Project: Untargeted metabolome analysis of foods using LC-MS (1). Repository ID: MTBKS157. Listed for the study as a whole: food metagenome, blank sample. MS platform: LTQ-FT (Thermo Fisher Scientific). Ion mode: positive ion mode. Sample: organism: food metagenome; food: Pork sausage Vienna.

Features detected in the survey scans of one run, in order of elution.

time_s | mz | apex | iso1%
729 | 1129.400 | 5.4e4 | -
729 | 564.717 | 5.2e4 | -
729 | 844.082 | 4.9e4 | -
729 | 789.172 | 4.8e4 | -
729 | 1096.447 | 4.7e4 | -
729 | 394.597 | 4.7e4 | -
729 | 749.419 | 4.4e4 | -
729 | 611.949 | 4.4e4 | -
729 | 480.811 | 4.4e4 | -
729 | 747.862 | 4.2e4 | -
729 | 518.586 | 4.0e4 | -
729 | 552.428 | 3.9e4 | -
729 | 612.296 | 3.7e4 | -
729 | 958.396 | 3.7e4 | -
729 | 561.485 | 3.3e4 | -
729 | 614.037 | 3.3e4 | -
729 | 759.277 | 2.0e4 | -
731 | 492.192 | 6.9e4 | -
731 | 249.154 | 6.5e4 | -
731 | 694.310 | 6.1e4 | -
731 | 929.366 | 6.0e4 | -
731 | 1118.864 | 5.9e4 | -
731 | 448.258 | 4.2e4 | -
731 | 482.207 | 3.8e4 | -
731 | 422.794 | 3.7e4 | -
731 | 907.381 | 3.7e4 | -
731 | 558.580 | 3.5e4 | -
731 | 516.848 | 3.4e4 | -
731 | 645.244 | 3.4e4 | -
731 | 375.162 | 2.7e4 | -
733 | 613.802 | 6.0e4 | -
733 | 690.523 | 5.8e4 | -
733 | 856.290 | 5.4e4 | -
733 | 685.201 | 4.0e4 | -
733 | 552.419 | 2.8e4 | -
735 | 408.159 | 3.4e4 | -
735 | 667.227 | 2.4e4 | -
736 | 277.089 | 5.4e4 | -
736 | 610.209 | 4.2e4 | -
736 | 597.224 | 3.1e4 | -
736 | 554.133 | 2.8e4 | -
736 | 781.258 | 2.6e4 | -
736 | 509.207 | 2.6e4 | -
736 | 531.189 | 2.4e4 | -
736 | 632.190 | 2.0e4 | -
736 | 958.248 | 1.8e4 | -
738 | 843.238 | 4.4e4 | -
738 | 789.147 | 2.9e4 | -
738 | 1380.963 | 2.2e4 | -
738 | 394.583 | 2.1e4 | -
738 | 491.180 | 1.8e4 | -
738 | 847.291 | 1.6e4 | -
740 | 624.152 | 7.7e4 | 19
740 | 458.186 | 6.5e4 | 19
740 | 620.239 | 3.9e4 | -
740 | 728.142 | 3.4e4 | -
740 | 366.108 | 3.0e4 | -
740 | 750.124 | 2.9e4 | -
740 | 1054.284 | 2.8e4 | -
740 | 1032.304 | 2.4e4 | -
740 | 501.121 | 2.4e4 | -
742 | 690.186 | 8.0e4 | 28
742 | 381.079 | 7.2e4 | -
742 | 370.052 | 6.9e4 | -
742 | 874.221 | 3.9e4 | 35
742 | 858.171 | 1.8e4 | -
742 | 423.064 | 1.7e4 | -
742 | 685.239 | 1.5e4 | -
742 | 832.126 | 1.5e4 | -
743 | 852.239 | 8.9e4 | -
743 | 717.115 | 8.5e4 | 22
743 | 1042.197 | 6.7e4 | -
743 | 1059.232 | 6.1e4 | -
743 | 734.149 | 5.1e4 | 20
743 | 672.105 | 3.1e4 | -
743 | 454.155 | 3.0e4 | -
743 | 615.174 | 2.5e4 | -
743 | 1037.251 | 1.9e4 | -
743 | 360.150 | 1.7e4 | -
743 | 468.029 | 1.5e4 | -
745 | 511.107 | 3.0e4 | -
745 | 1055.199 | 1.6e4 | -
747 | 708.137 | 6.4e4 | -
747 | 667.229 | 3.7e4 | -
747 | 686.155 | 3.6e4 | -
747 | 603.153 | 3.4e4 | -
747 | 1014.292 | 3.3e4 | 51
747 | 441.100 | 2.5e4 | -
747 | 730.117 | 1.6e4 | -
747 | 724.110 | 1.5e4 | -
749 | 441.100 | 2.0e4 | -
749 | 847.293 | 1.5e4 | -
750 | 486.145 | 4.9e4 | -
750 | 470.161 | 2.3e4 | -
750 | 360.150 | 2.3e4 | -
750 | 543.203 | 1.8e4 | -
750 | 814.282 | 1.4e4 | -
752 | 715.132 | 3.2e4 | -
752 | 366.109 | 2.8e4 | -
752 | 681.209 | 2.5e4 | 28
